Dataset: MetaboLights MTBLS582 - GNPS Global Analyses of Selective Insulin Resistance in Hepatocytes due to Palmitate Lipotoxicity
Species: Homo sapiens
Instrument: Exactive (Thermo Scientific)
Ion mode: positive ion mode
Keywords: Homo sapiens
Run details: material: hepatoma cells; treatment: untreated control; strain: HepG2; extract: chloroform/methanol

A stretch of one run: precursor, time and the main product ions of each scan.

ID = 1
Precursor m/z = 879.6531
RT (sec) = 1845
• 195.0361,100
• 116.9683,73
• 92.1116,5
• 682.4978,3
• 386.3429,3
• 373.9418,2
• 133.1506,2
• 184.7757,2
• 75.9166,2
• 88.0329,2
END

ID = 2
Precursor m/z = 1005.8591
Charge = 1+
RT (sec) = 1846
• 706.5933,100
• 705.5911,37
• 200.9530,8
• 946.3585,2
• 863.2098,2
• 301.7477,2
• 882.5647,2
• 167.0447,2
• 273.9458,2
• 185.1416,2
END

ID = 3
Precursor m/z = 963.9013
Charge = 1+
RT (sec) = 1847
• 381.3838,100
• 645.6289,81
• 100.1126,36
• 364.3569,26
• 663.5441,6
• 662.5344,4
• 117.1389,2
• 83.0863,2
• 885.9246,2
• 896.4906,2
• 169.0672,1
• 109.1014,1
• 180.1724,1
END

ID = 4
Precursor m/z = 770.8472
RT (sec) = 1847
• 226.9514,100
• 158.9641,34
• 90.9772,18
• 362.9263,11
• 294.9385,4
• 525.4775,4
• 496.4446,4
• 95.0861,4
• 524.4742,4
• 497.4472,3
• 430.9140,2
END

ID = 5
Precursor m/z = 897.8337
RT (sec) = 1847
• 613.5641,100
• 897.8367,99
• 116.9685,16
• 195.0357,15
• 95.0862,3
• 196.0395,3
• 81.0707,3
• 200.9528,3
• 550.4947,2
• 845.2811,2
• 408.2950,2
• 402.1793,2
• 123.1171,2
• 117.9720,2
END

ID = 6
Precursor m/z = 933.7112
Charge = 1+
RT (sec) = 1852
• 865.7248,100
• 597.4856,24
• 575.5037,16
• 88.0764,6
• 95.0860,4
• 90.0920,4
• 81.0707,2
• 83.0862,2
• 135.1167,2
• 121.1015,2
• 97.1016,2
• 251.2373,2
• 109.1017,2
END

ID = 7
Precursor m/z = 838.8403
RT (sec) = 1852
• 226.9513,100
• 158.9641,25
• 362.9261,21
• 90.9772,12
• 430.9115,5
• 294.9382,5
• 416.9006,1
• 599.3092,1
• 118.9306,1
• 349.0047,1
END

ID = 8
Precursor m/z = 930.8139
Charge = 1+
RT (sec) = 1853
• 88.0763,100
• 630.5622,23
• 629.5584,10
• 88.0989,1
END

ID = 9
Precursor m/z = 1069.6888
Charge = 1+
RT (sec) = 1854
• 90.9772,100
• 158.9640,70
• 226.9511,19
• 92.1048,8
• 866.7189,6
• 384.3278,4
• 760.6409,3
• 159.9678,3
• 671.0718,3
• 267.2455,3
• 182.8077,3
• 130.1405,3
• 81.0198,3
END

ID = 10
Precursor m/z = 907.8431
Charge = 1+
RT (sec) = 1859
• 308.2946,100
• 307.3106,44
• 325.3212,43
• 589.5660,34
• 226.9517,4
• 839.7008,2
• 571.5559,2
• 92.1045,1
END

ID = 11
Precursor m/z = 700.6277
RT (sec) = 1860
• 143.0160,100
• 89.0061,34
• 115.0215,27
• 384.3259,21
• 105.0702,16
• 385.3294,11
• 161.0268,8
• 401.3537,6
• 417.3463,5
• 131.0855,5
• 355.3022,3
• 418.3489,2
• 400.3222,2
• 106.0737,2
END

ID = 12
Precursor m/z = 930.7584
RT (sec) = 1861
• 88.0763,100
• 630.5618,78
• 629.5579,34
• 648.5002,6
• 647.4963,2
• 626.5174,2
• 95.0858,2
• 81.0705,2
• 109.1017,1
• 676.5306,1
• 460.3759,1
• 212.2609,1
• 79.0549,1
END
